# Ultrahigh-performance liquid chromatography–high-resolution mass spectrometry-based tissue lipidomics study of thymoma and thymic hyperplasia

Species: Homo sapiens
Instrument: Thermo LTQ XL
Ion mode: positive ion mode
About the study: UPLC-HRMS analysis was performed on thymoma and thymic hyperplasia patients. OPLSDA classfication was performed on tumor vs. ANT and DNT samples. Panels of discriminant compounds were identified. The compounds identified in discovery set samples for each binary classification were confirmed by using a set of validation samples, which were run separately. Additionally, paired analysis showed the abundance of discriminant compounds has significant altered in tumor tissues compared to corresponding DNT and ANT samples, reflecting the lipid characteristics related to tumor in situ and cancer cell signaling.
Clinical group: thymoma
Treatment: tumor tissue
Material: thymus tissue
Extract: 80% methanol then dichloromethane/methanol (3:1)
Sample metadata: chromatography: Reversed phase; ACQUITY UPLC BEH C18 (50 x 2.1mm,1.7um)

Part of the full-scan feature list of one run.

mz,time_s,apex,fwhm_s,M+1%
787.113,578,1.1e4,6,-
794.583,580,2.9e4,8,-
787.370,580,9.9e3,12,-
718.517,580,9.8e3,17,-
824.612,580,5.8e4,26,-
196.860,580,3.5e4,4,-
745.620,580,2.4e4,16,-
198.741,580,2.3e4,18,-
786.843,580,1.9e4,10,-
786.435,580,1.7e4,11,-
628.500,580,1.3e4,19,-
789.547,580,1.1e4,12,-
786.888,580,1.0e4,4,-
787.514,581,1.9e4,6,-
787.790,581,1.1e4,4,-
768.485,582,2.4e4,11,57
786.747,582,2.2e4,8,-
577.489,582,1.5e4,9,-
768.438,582,1.1e4,16,-
750.601,583,6.2e4,15,55
660.554,583,3.0e4,18,40
746.624,583,1.4e4,12,-
172.797,583,1.3e4,10,-
768.420,583,1.1e4,15,70
856.524,583,1.1e4,19,-
787.421,583,1.0e4,6,-
786.671,584,6.4e4,5,-
768.622,584,3.7e4,16,50
540.533,584,2.9e4,14,41
769.497,584,2.0e4,14,-
769.614,584,1.6e4,11,51
658.538,584,1.4e4,10,41
170.680,584,1.3e4,8,-
768.661,584,1.3e4,17,66
786.362,584,1.1e4,10,-
768.367,584,1.1e4,10,93
768.689,584,1.1e4,14,-
627.494,584,1.0e4,15,-
194.377,584,1.0e4,14,-
768.591,585,7.2e4,13,57
786.552,585,5.2e4,6,62
768.494,585,4.1e4,14,31
769.523,585,4.0e4,11,-
768.510,585,3.5e4,4,51
768.444,585,1.8e4,9,-
196.854,586,3.0e4,7,-
790.532,586,1.6e4,22,57
429.126,586,1.1e4,14,-
825.615,587,2.9e4,30,-
786.492,587,2.3e4,4,-
758.605,587,1.7e4,15,-
786.471,587,1.5e4,5,-
884.519,587,1.4e4,19,-
684.554,587,1.4e4,11,39
170.791,587,1.2e4,9,-
728.602,587,1.1e4,15,-
744.578,587,1.1e4,6,-
820.618,588,8.8e4,18,53
192.141,588,2.0e4,16,-
627.504,588,1.6e4,13,-
788.582,588,1.2e4,7,-
577.481,588,1.0e4,22,-
628.516,589,1.4e4,4,-
768.681,589,1.0e4,15,49
429.134,589,1.0e4,5,-
769.594,590,3.3e4,14,-
786.674,591,3.1e4,5,-
768.625,591,3.1e4,7,30
882.602,591,2.9e4,13,49
768.478,591,2.1e4,17,-
794.955,591,1.1e4,6,-
628.508,592,1.6e4,6,39
788.541,592,1.4e4,28,-
603.507,593,1.4e4,9,53
776.616,594,5.2e4,10,39
146.164,594,1.1e4,29,-
862.628,595,2.5e4,18,59
132.101,597,5.8e4,46,-
826.629,597,4.6e4,11,43
769.536,597,2.7e4,7,-
530.322,597,2.4e4,14,-
786.553,597,1.5e4,6,-
758.568,597,1.4e4,34,-
718.593,597,1.1e4,6,-
772.583,598,1.6e4,14,61
796.588,598,1.6e4,9,-
820.581,598,1.3e4,16,-
721.582,598,1.3e4,14,-
888.644,598,1.1e4,26,56
429.403,599,2.3e4,18,24
139.122,600,1.7e4,18,-
786.664,600,1.0e4,6,-
111.091,601,3.0e4,19,-
708.509,601,1.1e4,17,-
812.576,603,2.5e4,5,-
552.533,603,1.6e4,18,51
196.858,607,2.5e4,19,-
813.681,607,2.2e4,20,-
838.648,607,1.8e4,9,-
812.400,607,1.0e4,18,-
770.569,608,9.6e4,11,53
812.471,608,1.5e4,18,94
812.446,608,1.4e4,12,-
812.649,609,1.1e5,9,-
838.609,609,1.8e4,9,-
198.733,609,1.7e4,6,-
835.665,609,1.4e4,16,53
814.654,609,1.3e4,21,-
812.375,609,1.3e4,9,-
794.928,609,1.2e4,5,-
661.633,609,1.1e4,32,-
812.525,610,2.2e4,19,-
848.648,610,2.0e4,14,-
603.496,611,1.3e4,17,-
429.107,611,9.9e3,5,-
813.645,612,6.6e4,17,-
203.156,612,2.8e4,19,-
814.597,612,2.0e4,16,-
755.566,612,2.0e4,11,-
812.340,612,1.0e4,5,79
745.619,613,9.1e4,16,-
829.675,613,8.5e4,17,42
196.859,613,2.4e4,7,-
785.652,613,2.1e4,13,48
616.576,613,1.8e4,20,-
203.407,613,1.3e4,19,-
812.825,613,1.1e4,13,56
812.320,613,1.1e4,11,56
794.946,613,1.0e4,11,-
812.904,613,1.0e4,10,-
812.541,614,4.4e4,18,45
813.658,614,4.3e4,19,24
812.507,614,2.6e4,19,40
834.594,614,2.3e4,18,-
812.737,614,1.9e4,18,60
812.717,614,1.7e4,18,73
812.805,614,1.6e4,9,73
198.739,614,1.6e4,8,-
812.436,614,1.5e4,13,101
812.419,614,1.5e4,9,134
812.388,614,1.4e4,13,167
914.660,614,1.3e4,16,59
813.721,614,1.2e4,8,-
812.887,614,1.1e4,10,-
772.572,614,1.0e4,12,-
712.233,614,1.0e4,15,-
812.308,614,9.9e3,10,-
812.499,615,2.0e4,19,51
605.516,615,1.6e4,6,53
860.518,615,1.1e4,13,-
766.534,615,1.1e4,12,-
850.569,615,1.0e4,8,-
812.693,615,4.7e4,13,52
812.533,615,3.7e4,9,53
812.481,615,2.2e4,15,47
813.531,615,1.7e4,12,-
813.714,615,1.2e4,14,-
812.365,615,1.1e4,16,84
793.567,616,3.4e4,25,-
605.530,616,1.0e4,9,-
841.638,616,1.0e4,25,-
604.499,616,1.0e4,15,-
812.581,617,9.1e4,10,-
812.657,617,7.2e4,20,-
790.601,617,1.9e4,18,-
790.524,617,1.8e4,16,48
790.536,617,1.8e4,17,-
813.567,618,2.5e4,19,38
744.522,618,2.1e4,15,54
744.509,618,1.3e4,8,-
866.586,618,1.1e4,19,-
198.740,619,1.3e4,14,-
791.588,619,1.3e4,10,-
782.568,620,3.0e4,20,52
835.613,620,2.4e4,35,-
877.546,620,1.4e4,33,-
774.568,622,1.0e4,15,-
797.651,623,7.3e4,15,46
803.661,623,2.0e4,14,41
790.589,623,1.6e4,29,-
687.574,623,1.5e4,13,-
605.503,623,1.4e4,22,-
198.743,623,1.3e4,7,-
603.510,624,1.3e4,7,45
846.632,624,1.1e4,17,61
840.634,625,3.2e4,29,-
720.559,625,2.6e4,7,-
720.529,625,1.3e4,13,48
686.570,626,2.8e4,12,-
812.543,626,2.6e4,11,-
747.571,626,1.8e4,5,-
762.599,627,1.7e4,16,51
816.571,628,6.4e4,53,45
746.663,628,1.8e4,22,-
812.582,628,2.5e4,6,47
746.540,628,1.5e4,13,-
720.541,628,1.1e4,17,-
746.684,628,1.1e4,20,38
746.574,629,6.4e4,6,35
746.584,629,5.8e4,16,-
771.635,629,3.1e4,17,-
768.585,629,1.2e4,19,-
747.646,630,1.3e4,8,-
746.563,631,3.0e4,11,29
720.562,631,2.9e4,11,72
721.563,631,1.2e4,17,-
746.526,631,1.1e4,7,40
790.526,631,1.1e4,8,-
720.553,633,1.2e4,7,-
842.587,635,2.1e4,22,58
746.635,636,4.8e4,21,52
796.597,636,3.2e4,9,49
746.648,636,2.8e4,20,-
747.578,636,1.8e4,10,-
796.665,636,1.3e4,17,-
780.589,641,5.9e4,18,-
770.602,641,4.6e4,19,47
584.522,641,2.0e4,16,-
799.627,642,3.6e4,17,-
797.661,642,1.0e4,14,-
612.554,643,2.3e4,16,-
735.572,644,3.8e4,19,-
480.306,644,2.7e4,16,22
196.858,644,1.3e4,14,-
502.291,645,4.4e4,14,19
113.107,646,9.9e4,76,-
524.538,647,2.5e4,11,28
714.601,647,2.1e4,22,-
690.592,647,1.2e4,20,24
781.591,648,2.4e4,17,-
796.574,652,2.0e4,15,24
715.605,652,1.1e4,16,-
802.620,653,1.6e4,18,-
826.629,653,1.3e4,31,-
502.496,654,1.4e4,51,-
850.654,656,2.1e4,19,-
838.590,658,4.0e4,12,-
838.575,658,2.0e4,16,55
752.523,658,1.7e4,9,53
838.695,658,1.4e4,9,62
752.598,658,1.4e4,14,-
864.644,659,8.1e4,23,-
838.662,659,3.7e4,17,63
773.576,659,2.6e4,14,-
838.686,659,2.3e4,16,-
838.554,659,1.7e4,17,-
196.862,659,1.5e4,18,-
800.634,659,1.2e4,22,-
866.649,659,1.1e4,21,-
774.538,659,1.0e4,18,-
752.606,659,1.0e4,15,-
838.535,659,9.9e3,8,-
629.519,660,9.9e3,18,-
865.647,661,3.8e4,23,-
550.554,661,3.3e4,17,50
595.612,662,1.1e4,16,-
209.660,663,1.0e4,19,-
799.638,664,3.7e4,20,-
838.706,664,1.7e4,14,46
860.609,664,1.3e4,17,39
752.536,664,1.2e4,11,-
838.715,665,1.0e4,14,-
196.858,666,1.2e4,22,-
732.552,667,4.4e4,16,36
798.635,668,7.5e4,18,-
623.617,668,3.4e4,18,30
578.560,668,1.8e4,21,36
782.566,668,1.8e4,20,-
838.695,668,1.1e4,8,-
847.685,670,1.7e4,15,50
121.122,671,1.1e5,5,-
640.576,671,3.7e4,14,-
622.611,673,3.5e4,16,-
615.494,673,2.0e4,14,31
113.107,675,1.1e5,15,-
184.180,675,1.4e4,40,-
804.587,676,1.2e4,17,55
115.122,679,6.5e4,72,-
311.013,679,5.3e4,81,-
116.143,679,2.5e4,70,-
384.346,679,2.3e4,72,-
874.664,679,1.5e4,19,56
125.107,679,1.4e4,44,-
174.160,680,6.7e4,33,-
429.404,680,6.0e4,31,-
111.091,680,5.7e4,38,-
145.169,680,4.3e4,31,-
330.336,680,1.9e4,34,20
654.564,680,1.6e4,17,39
116.106,680,1.5e4,36,-
104.106,680,1.2e4,20,-
358.367,681,1.7e4,28,-
666.592,682,7.0e4,15,11
117.138,682,1.4e4,29,-
810.633,682,1.1e4,25,-
139.122,683,2.9e4,26,-
141.138,683,1.2e4,40,-
530.345,683,1.0e4,38,40
113.107,684,1.1e5,28,-
177.033,684,9.4e4,91,-
436.341,684,3.5e4,30,-
274.274,684,3.2e4,26,-
100.111,684,1.3e4,34,-
657.483,684,1.3e4,16,44
868.602,684,1.2e4,32,-
130.158,684,1.1e4,32,-
641.509,685,2.2e4,14,43
734.603,685,2.2e4,18,37
430.407,685,9.8e3,43,-
704.557,686,4.5e4,16,45
504.512,687,5.4e4,16,28
824.649,687,3.7e4,18,44
567.581,687,3.6e4,16,30
240.268,687,2.9e4,12,-
521.538,687,1.3e4,14,32
250.956,688,2.5e4,32,-
780.588,691,4.8e4,16,47
638.559,691,2.7e4,10,-
762.648,693,2.5e4,24,-
762.516,693,1.3e4,3,53
762.529,694,2.2e4,15,42
762.548,694,1.6e4,4,52
788.681,694,1.2e4,5,-
611.606,695,1.8e4,12,46
196.858,695,1.4e4,8,-
878.566,696,1.4e4,10,-
762.504,696,1.3e4,12,34
566.549,697,6.9e4,13,31
762.630,697,6.7e4,12,38
826.627,697,1.7e4,15,-
762.690,697,1.6e4,14,45
762.513,697,1.4e4,14,31
763.627,699,3.5e4,14,28
784.581,700,2.3e4,11,-
530.527,700,1.0e4,27,-
766.572,701,2.2e4,16,60
190.652,701,1.5e4,19,-
198.736,701,1.1e4,27,-
864.644,702,8.4e4,23,-
762.558,702,3.7e4,19,41
788.702,702,1.3e4,5,-
866.650,702,1.2e4,21,-
273.493,704,1.2e4,6,-
789.674,705,1.8e4,6,-
763.645,705,1.7e4,7,-
823.635,705,1.1e4,19,-
865.647,707,4.3e4,21,-
788.701,707,3.2e4,22,-
283.741,707,2.0e4,23,-
822.596,707,1.7e4,19,63
789.581,708,5.0e4,17,-
788.491,708,1.8e4,22,50
788.425,708,1.7e4,13,101
789.563,708,1.7e4,9,-
788.441,708,1.4e4,15,61
788.869,708,1.2e4,19,50
788.566,709,7.9e4,14,48
789.666,709,3.8e4,21,-
822.632,709,2.0e4,20,-
788.748,709,1.9e4,21,-
788.378,709,1.4e4,13,-
788.481,709,1.9e4,10,78
273.493,709,1.5e4,16,-
198.741,709,1.4e4,16,-
788.387,709,1.2e4,19,93
788.369,709,1.1e4,19,89
788.857,709,1.1e4,19,-
788.551,710,5.5e4,12,49
788.445,710,1.9e4,10,95
788.327,710,1.4e4,8,121
788.910,710,1.1e4,13,67
197.282,710,9.9e3,19,-
789.778,710,9.9e3,12,-
788.576,711,9.8e4,11,-
788.689,711,5.4e4,12,31
789.689,711,2.7e4,16,-
196.860,711,2.3e4,6,-
788.414,711,1.8e4,14,152
788.396,711,1.7e4,13,161
788.429,711,1.5e4,11,137
788.798,711,1.5e4,16,49
788.345,711,1.4e4,16,89
788.939,711,1.1e4,13,53
812.722,711,1.0e4,18,-
656.538,711,9.8e3,5,-
811.606,712,2.3e4,26,56
198.743,712,1.1e4,19,-
197.156,713,2.7e4,24,20
833.646,713,1.2e4,20,56
789.737,713,1.2e4,19,-
841.638,713,1.1e4,19,-
196.862,714,2.4e4,7,-
655.528,714,1.3e4,6,-
197.407,714,1.3e4,24,-
788.293,714,1.0e4,15,-
788.677,715,6.1e4,15,56
788.552,715,5.4e4,11,51
788.454,715,1.9e4,12,98
202.919,715,1.0e4,22,-
814.672,716,9.3e4,19,13
